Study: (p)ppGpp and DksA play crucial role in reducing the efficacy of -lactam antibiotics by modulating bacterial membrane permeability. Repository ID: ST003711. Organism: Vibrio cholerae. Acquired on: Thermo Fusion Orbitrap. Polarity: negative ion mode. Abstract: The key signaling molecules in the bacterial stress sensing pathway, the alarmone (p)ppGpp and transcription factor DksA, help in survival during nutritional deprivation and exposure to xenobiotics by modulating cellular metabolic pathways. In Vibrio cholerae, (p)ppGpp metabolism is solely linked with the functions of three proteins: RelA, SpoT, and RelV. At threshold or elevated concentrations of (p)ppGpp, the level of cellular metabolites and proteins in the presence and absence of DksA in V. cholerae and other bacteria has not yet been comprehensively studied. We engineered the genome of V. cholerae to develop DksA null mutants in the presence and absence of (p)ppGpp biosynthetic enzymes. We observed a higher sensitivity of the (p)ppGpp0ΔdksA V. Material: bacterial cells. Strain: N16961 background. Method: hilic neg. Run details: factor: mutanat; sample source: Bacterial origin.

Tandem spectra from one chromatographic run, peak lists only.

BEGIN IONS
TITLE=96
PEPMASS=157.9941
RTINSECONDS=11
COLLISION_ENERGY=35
60.0169 30
59.0135 100
END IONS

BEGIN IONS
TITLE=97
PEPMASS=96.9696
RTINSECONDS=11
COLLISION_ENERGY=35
60.9926 100
60.7383 32
55.1774 30
END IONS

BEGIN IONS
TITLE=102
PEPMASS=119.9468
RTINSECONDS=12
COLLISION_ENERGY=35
60.0168 6
59.0135 100
END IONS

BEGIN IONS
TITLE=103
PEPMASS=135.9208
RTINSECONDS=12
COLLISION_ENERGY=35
120.1427 21
99.9259 24
96.0415 21
87.0118 19
83.0135 21
61.9880 100
END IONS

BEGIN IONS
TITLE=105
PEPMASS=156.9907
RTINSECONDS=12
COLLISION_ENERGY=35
59.0135 100
END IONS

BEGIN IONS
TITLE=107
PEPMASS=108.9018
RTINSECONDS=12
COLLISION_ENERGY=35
106.9890 88
88.4336 74
71.6078 91
66.5216 95
63.2455 71
63.2436 73
61.1357 74
60.3139 91
59.6089 81
56.5193 100
END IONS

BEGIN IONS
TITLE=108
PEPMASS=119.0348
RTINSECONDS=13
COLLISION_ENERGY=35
59.0135 100
END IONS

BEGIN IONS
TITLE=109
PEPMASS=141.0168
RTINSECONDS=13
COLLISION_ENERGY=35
59.0135 100
END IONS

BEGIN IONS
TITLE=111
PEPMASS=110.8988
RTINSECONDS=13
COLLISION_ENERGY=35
97.2095 88
92.7416 85
92.7062 100
72.4857 89
69.9925 80
69.4511 74
68.3874 94
65.0393 88
63.4219 90
55.6951 82
END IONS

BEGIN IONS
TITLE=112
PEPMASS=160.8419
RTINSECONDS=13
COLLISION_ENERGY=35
160.8417 100
140.0782 8
112.9836 6
82.0725 7
59.0135 13
END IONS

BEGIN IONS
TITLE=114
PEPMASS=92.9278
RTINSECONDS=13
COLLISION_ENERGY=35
87.3986 91
85.4783 96
71.7968 91
64.4881 100
59.0135 94
58.1820 92
55.2701 98
END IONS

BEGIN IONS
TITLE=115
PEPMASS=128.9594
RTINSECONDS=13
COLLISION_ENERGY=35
108.0751 95
95.0422 81
93.8632 100
83.9796 85
82.0563 79
END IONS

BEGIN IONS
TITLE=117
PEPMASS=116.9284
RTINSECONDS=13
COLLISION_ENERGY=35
116.9280 69
99.9254 100
97.1278 17
59.0134 49
END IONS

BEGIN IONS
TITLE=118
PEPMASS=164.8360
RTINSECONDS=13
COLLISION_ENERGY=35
164.8353 100
121.0292 33
93.9737 26
92.9972 27
END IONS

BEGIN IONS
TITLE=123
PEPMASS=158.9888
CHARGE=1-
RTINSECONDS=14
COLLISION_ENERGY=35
61.0177 4
59.0135 100
END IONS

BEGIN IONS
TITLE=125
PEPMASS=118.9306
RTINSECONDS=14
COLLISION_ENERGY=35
59.0135 100
END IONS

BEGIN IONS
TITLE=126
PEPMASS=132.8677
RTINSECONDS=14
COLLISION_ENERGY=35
132.8675 100
87.8392 16
83.7554 16
74.1796 17
63.2455 16
61.3337 17
59.0134 78
57.5823 15
57.4536 18
53.5823 18
51.2317 20
END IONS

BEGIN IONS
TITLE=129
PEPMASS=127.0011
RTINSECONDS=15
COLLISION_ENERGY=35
123.1340 7
64.0407 8
59.0135 100
54.9884 8
END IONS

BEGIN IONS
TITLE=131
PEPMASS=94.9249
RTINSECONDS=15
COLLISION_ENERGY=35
76.9696 100
70.7082 44
63.4719 56
62.3352 50
END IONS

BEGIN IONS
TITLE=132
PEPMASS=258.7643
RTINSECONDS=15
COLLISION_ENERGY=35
256.8154 11
221.0128 10
199.1691 10
110.8987 78
108.9016 100
END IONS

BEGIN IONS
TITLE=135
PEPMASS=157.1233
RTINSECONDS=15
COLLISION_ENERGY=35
59.0135 100
END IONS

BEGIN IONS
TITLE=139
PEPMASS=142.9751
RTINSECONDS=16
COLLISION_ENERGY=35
59.0135 100
END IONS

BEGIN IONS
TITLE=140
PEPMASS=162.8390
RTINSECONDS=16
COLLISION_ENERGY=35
162.8385 100
97.8640 10
88.1106 8
67.0260 10
61.9880 19
END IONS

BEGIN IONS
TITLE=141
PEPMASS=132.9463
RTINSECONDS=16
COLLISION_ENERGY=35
121.6793 25
110.0935 22
94.3342 23
80.2589 22
80.1786 25
63.6159 27
63.4380 25
61.8379 25
60.3615 27
59.0134 100
57.4059 22
56.7612 26
51.2574 25
END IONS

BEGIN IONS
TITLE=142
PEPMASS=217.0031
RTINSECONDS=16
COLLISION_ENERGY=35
174.9916 22
80.0207 12
77.9517 9
59.0135 100
END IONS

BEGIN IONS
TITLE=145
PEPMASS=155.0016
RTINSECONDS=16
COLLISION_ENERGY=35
59.0135 100
END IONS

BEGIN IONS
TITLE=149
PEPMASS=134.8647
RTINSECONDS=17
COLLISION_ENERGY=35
134.8648 100
107.0498 29
59.0134 26
58.0668 22
END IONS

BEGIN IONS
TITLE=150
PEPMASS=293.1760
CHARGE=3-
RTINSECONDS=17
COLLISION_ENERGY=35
464.6713 10
293.1775 12
236.1054 100
221.1542 82
220.1462 40
176.4353 10
143.9950 10
143.6922 11
110.8984 27
110.6911 10
102.5471 11
101.9555 9
101.5933 10
90.9901 12
80.1857 10
54.3052 10
51.3677 10
END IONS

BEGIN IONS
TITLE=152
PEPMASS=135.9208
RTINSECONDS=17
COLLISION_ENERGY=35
84.0074 26
63.8979 25
61.9879 100
53.9127 27
51.9913 23
END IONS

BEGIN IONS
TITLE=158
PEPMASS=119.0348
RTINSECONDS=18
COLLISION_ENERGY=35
59.0135 100
END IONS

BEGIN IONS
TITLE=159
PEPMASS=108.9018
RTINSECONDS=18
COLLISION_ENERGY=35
107.0144 80
89.8569 84
84.4061 80
76.2266 100
73.1154 80
65.7971 90
63.1554 73
62.7416 74
59.3678 74
54.6571 74
54.0530 83
53.3941 79
51.9437 70
51.2556 73
END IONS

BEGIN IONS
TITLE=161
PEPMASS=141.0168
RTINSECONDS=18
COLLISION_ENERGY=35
59.0135 100
END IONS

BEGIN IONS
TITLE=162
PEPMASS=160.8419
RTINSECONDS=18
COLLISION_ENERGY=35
160.8417 100
140.1725 9
76.9486 8
76.9382 8
59.0133 27
END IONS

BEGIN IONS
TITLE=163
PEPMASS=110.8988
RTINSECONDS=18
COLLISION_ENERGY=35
108.9419 80
91.2794 83
67.0965 84
63.4448 100
63.4427 97
58.6909 81
55.8346 88
END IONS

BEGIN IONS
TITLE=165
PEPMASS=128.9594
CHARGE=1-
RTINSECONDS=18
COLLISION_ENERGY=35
101.1912 96
92.2038 86
72.1749 85
69.8046 100
69.5173 96
56.2980 84
55.2148 90
51.0925 85
END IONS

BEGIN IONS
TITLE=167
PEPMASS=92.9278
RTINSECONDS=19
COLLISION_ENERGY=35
89.1598 76
88.1771 62
82.7718 56
78.2729 60
77.0421 59
74.3983 61
68.5992 65
65.0141 100
59.0135 58
51.6550 59
50.2468 60
END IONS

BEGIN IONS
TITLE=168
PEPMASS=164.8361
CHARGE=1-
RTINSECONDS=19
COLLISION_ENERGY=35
164.8356 100
97.2800 35
83.2989 37
82.0874 37
64.7739 41
63.1288 34
56.5973 37
54.3480 41
53.5170 44
51.4013 39
END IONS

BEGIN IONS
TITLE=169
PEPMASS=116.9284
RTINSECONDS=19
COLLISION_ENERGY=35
116.9279 64
99.9252 100
84.0504 30
71.9173 27
59.0134 84
END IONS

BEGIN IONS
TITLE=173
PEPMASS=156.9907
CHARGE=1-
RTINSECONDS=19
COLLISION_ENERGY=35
59.0135 100
END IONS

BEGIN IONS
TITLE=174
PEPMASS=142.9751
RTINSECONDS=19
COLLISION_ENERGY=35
59.0135 100
END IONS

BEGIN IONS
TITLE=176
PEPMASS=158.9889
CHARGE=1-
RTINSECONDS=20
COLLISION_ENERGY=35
61.0177 6
59.0135 100
END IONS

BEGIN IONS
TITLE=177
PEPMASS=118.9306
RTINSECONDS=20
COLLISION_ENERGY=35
59.0135 100
END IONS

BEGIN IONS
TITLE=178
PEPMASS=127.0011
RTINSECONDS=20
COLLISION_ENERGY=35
123.8900 9
113.2938 9
102.5870 9
90.5310 8
89.8265 8
69.9175 8
63.7943 8
59.0135 100
52.4201 9
52.1308 9
END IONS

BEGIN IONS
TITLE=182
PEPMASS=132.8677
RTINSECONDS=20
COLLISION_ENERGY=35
132.8675 79
120.4948 25
117.8619 27
105.2489 29
104.3140 29
80.3022 28
70.1423 27
59.0134 100
56.4691 24
54.7241 29
END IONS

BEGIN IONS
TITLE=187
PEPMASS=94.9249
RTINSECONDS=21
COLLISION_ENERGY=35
92.9953 100
76.9697 99
59.9555 78
END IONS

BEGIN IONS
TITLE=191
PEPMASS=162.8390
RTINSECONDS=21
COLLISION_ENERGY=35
162.8387 100
101.0619 12
68.9321 10
54.0366 11
END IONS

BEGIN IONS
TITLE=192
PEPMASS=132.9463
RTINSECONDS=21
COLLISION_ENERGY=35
128.7289 30
120.1896 29
119.7910 29
115.3257 29
85.5743 28
84.2985 28
59.0133 100
57.4172 30
54.0462 27
END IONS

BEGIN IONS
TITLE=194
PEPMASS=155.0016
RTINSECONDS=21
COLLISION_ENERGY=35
59.0135 100
END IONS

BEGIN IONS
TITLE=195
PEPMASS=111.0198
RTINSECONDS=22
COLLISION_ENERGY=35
89.9255 97
74.4893 81
64.2723 100
59.1521 87
END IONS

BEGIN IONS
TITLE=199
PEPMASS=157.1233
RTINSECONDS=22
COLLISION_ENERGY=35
59.0135 100
END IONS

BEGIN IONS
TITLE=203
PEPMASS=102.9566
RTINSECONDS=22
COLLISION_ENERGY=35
84.5850 48
83.8015 47
59.0134 100
51.4539 49
END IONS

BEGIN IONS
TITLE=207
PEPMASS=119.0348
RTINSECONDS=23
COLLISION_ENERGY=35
59.0135 100
END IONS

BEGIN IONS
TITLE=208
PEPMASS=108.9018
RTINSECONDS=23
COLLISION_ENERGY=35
87.4086 84
85.0629 90
80.2736 84
65.8154 95
54.7488 100
54.2861 84
END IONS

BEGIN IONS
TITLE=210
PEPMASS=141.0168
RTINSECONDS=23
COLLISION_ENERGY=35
59.0135 100
END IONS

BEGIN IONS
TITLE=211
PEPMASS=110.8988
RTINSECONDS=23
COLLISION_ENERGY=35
98.9060 99
96.0921 89
75.0946 100
69.9265 97
END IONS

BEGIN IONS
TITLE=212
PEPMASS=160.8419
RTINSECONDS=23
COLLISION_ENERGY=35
160.8417 100
144.9907 12
76.9642 11
59.0135 16
END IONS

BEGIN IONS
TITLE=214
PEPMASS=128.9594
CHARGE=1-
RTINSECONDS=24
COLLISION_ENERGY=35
95.4573 97
94.3606 88
75.8789 85
65.9591 100
64.5960 87
60.0456 86
53.7239 89
END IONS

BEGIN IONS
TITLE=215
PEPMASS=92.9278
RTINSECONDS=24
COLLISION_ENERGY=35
65.0140 100
64.4069 61
63.9228 57
58.1522 55
56.8622 51
51.4084 52
END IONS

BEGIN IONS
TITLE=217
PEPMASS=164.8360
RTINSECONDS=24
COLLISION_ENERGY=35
164.8355 100
152.8857 34
93.5722 35
76.3655 37
74.6451 35
72.4902 34
59.4814 43
END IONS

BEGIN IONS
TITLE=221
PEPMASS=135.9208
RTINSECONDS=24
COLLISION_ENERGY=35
118.4642 19
112.1390 20
76.2741 18
61.9880 100
58.2086 19
END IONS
